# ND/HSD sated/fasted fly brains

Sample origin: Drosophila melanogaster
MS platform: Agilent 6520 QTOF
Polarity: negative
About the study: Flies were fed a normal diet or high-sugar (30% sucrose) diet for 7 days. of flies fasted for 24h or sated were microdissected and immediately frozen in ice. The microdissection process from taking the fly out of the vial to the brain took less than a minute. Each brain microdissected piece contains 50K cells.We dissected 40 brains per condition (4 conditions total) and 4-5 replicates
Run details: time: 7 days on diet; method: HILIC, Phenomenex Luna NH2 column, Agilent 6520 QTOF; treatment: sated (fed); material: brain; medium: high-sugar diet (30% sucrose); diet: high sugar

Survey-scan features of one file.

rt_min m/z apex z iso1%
3.68 450.261 5.7e4 1 24
3.68 681.513 4.6e3 1 46
3.73 365.235 5.3e3 1 24
3.73 409.262 4.5e3 1 22
3.75 335.225 1.2e4 1 23
3.76 395.247 1.2e4 1 24
3.78 421.226 2.3e4 1 24
3.78 351.221 1.5e4 1 18
3.78 439.272 8.5e3 1 26
3.78 593.455 4.7e3 1 34
3.78 637.480 3.8e3 1 45
3.80 465.303 1.8e4 1 34
3.80 483.298 4.9e3 1 34
3.81 321.210 3.1e4 1 20
3.83 527.324 3.5e3 - -
3.85 549.429 4.4e3 - -
3.86 485.283 3.5e5 1 31
3.86 451.451 6.7e3 1 41
3.90 425.257 1.5e4 1 25
3.91 337.205 3.8e4 1 19
3.91 307.194 2.7e4 1 18
3.91 381.232 2.7e4 1 23
3.91 773.531 9.7e3 1 49
3.93 469.284 1.0e4 1 27
3.93 513.309 6.0e3 1 29
3.93 557.336 3.9e3 1 35
3.95 771.517 2.2e4 1 45
3.95 423.420 1.3e4 1 34
3.95 770.506 6.5e3 - -
3.95 505.403 4.3e3 1 45
3.95 601.362 2.8e3 1 37
3.98 747.515 7.9e3 1 43
3.98 368.221 2.8e3 - -
4.00 293.179 1.6e5 1 17
4.00 745.503 1.8e4 1 45
4.00 769.503 1.4e4 - -
4.00 743.502 7.1e3 1 51
4.00 409.404 4.1e3 1 32
4.00 491.386 2.9e3 1 30
4.01 250.144 8.5e3 1 17
4.01 455.268 5.9e3 1 25
4.01 767.486 3.3e3 1 51
4.03 411.241 9.1e3 1 26
4.05 323.190 1.7e4 1 19
4.05 367.217 1.4e4 - -
4.06 499.294 4.0e3 - -
4.08 353.201 3.8e4 1 20
4.08 461.377 4.4e3 - -
4.08 411.384 2.8e3 - -
4.10 309.174 5.3e4 1 17
4.10 395.389 2.3e4 1 32
4.10 397.226 2.2e4 1 23
4.10 441.252 1.1e4 1 27
4.10 529.305 4.2e3 1 35
4.10 719.486 4.0e3 1 46
4.10 324.192 2.7e3 - -
4.13 279.163 2.9e4 1 17
4.18 339.199 5.4e4 1 23
4.18 383.353 5.0e3 1 29
4.20 381.373 1.0e4 1 27
4.20 393.373 1.0e4 1 32
4.21 265.148 3.1e5 1 14
4.23 367.357 8.2e4 1 27
4.26 439.113 5.8e3 1 24
4.28 328.184 3.8e3 - -
4.31 743.538 2.8e3 - -
4.33 325.184 3.1e5 1 20
4.35 303.199 4.6e4 1 20
4.36 353.342 8.4e3 1 25
4.38 499.149 7.2e3 1 33
4.43 183.011 1.0e4 1 20
4.45 311.168 2.9e5 1 19
4.45 339.326 6.9e4 1 25
4.46 485.133 9.7e3 1 28
4.50 653.285 3.7e3 1 33
4.60 297.152 1.1e5 1 20
4.65 275.168 9.9e4 1 16
4.65 323.173 4.5e3 1 21
4.65 450.135 2.7e3 - -
4.66 299.152 7.7e3 1 15
4.66 471.117 4.9e3 1 31
4.66 639.268 2.8e3 1 41
4.68 311.294 2.2e4 1 23
4.73 449.133 8.1e3 - -
4.75 617.284 3.8e3 - -
4.76 130.087 6.9e3 - -
4.78 297.278 6.8e3 - -
4.78 309.279 5.3e3 1 23
4.80 309.159 4.5e3 - -
4.81 215.032 5.6e3 - -
4.93 379.251 1.5e4 - -
4.93 365.262 3.2e3 1 23
4.98 283.264 5.5e5 1 19
4.98 380.254 3.7e3 - -
5.15 281.248 2.8e5 1 20
5.15 321.210 2.5e4 1 21
5.16 269.248 3.8e4 1 19
5.16 692.121 2.3e4 1 55
5.16 377.234 6.2e3 1 29
5.25 861.546 5.5e4 1 40
